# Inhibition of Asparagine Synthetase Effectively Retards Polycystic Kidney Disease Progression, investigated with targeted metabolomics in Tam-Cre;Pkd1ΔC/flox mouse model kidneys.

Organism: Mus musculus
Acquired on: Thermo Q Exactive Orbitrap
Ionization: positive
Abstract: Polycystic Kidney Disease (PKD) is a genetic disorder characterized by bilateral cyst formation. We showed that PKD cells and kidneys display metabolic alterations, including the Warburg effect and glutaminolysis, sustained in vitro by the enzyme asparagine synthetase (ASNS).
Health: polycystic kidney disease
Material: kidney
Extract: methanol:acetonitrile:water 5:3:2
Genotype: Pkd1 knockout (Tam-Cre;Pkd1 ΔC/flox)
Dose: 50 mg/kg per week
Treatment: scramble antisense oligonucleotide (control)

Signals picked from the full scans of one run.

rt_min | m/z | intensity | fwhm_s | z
1.82 | 657.367 | 1.7e5 | 1 | -
1.82 | 195.088 | 1.6e5 | 1 | -
1.82 | 478.185 | 1.3e5 | 1 | -
1.82 | 159.084 | 7.0e4 | 3 | -
1.82 | 201.112 | 5.6e4 | 2 | -
1.82 | 215.125 | 7.9e5 | 1 | -
1.82 | 401.262 | 6.5e5 | 1 | 2
1.82 | 362.222 | 5.8e5 | 1 | -
1.82 | 423.275 | 4.8e5 | 1 | -
1.82 | 403.739 | 4.6e5 | 1 | -
1.82 | 381.726 | 4.6e5 | 1 | -
1.82 | 384.235 | 4.4e5 | 1 | 2
1.82 | 392.749 | 4.1e5 | 1 | -
1.82 | 414.762 | 3.9e5 | 1 | -
1.82 | 170.469 | 3.2e5 | 7 | -
1.82 | 406.248 | 3.2e5 | 1 | -
1.82 | 425.753 | 2.9e5 | 1 | -
1.82 | 94.045 | 2.5e5 | 10 | -
1.82 | 878.551 | 2.1e5 | 2 | -
1.82 | 216.196 | 1.5e5 | 2 | -
1.82 | 395.226 | 1.5e5 | 1 | -
1.82 | 798.683 | 1.4e5 | 2 | -
1.82 | 231.123 | 1.3e5 | 1 | -
1.82 | 193.143 | 1.1e5 | 2 | -
1.82 | 189.148 | 9.9e4 | 2 | -
1.82 | 271.115 | 8.8e4 | 1 | -
1.82 | 183.988 | 5.6e4 | 4 | -
1.83 | 220.137 | 7.1e5 | 1 | -
1.83 | 445.288 | 4.6e5 | 1 | -
1.83 | 489.314 | 3.8e5 | 1 | -
1.83 | 467.301 | 3.4e5 | 1 | -
1.83 | 259.202 | 3.3e5 | 1 | -
1.83 | 447.766 | 3.0e5 | 1 | -
1.83 | 436.775 | 2.7e5 | 1 | 2
1.83 | 428.261 | 2.6e5 | 1 | -
1.83 | 434.195 | 2.6e5 | 1 | -
1.83 | 357.152 | 2.5e5 | 1 | -
1.83 | 450.274 | 2.5e5 | 1 | -
1.83 | 203.110 | 2.4e5 | 1 | -
1.83 | 469.779 | 2.3e5 | 1 | -
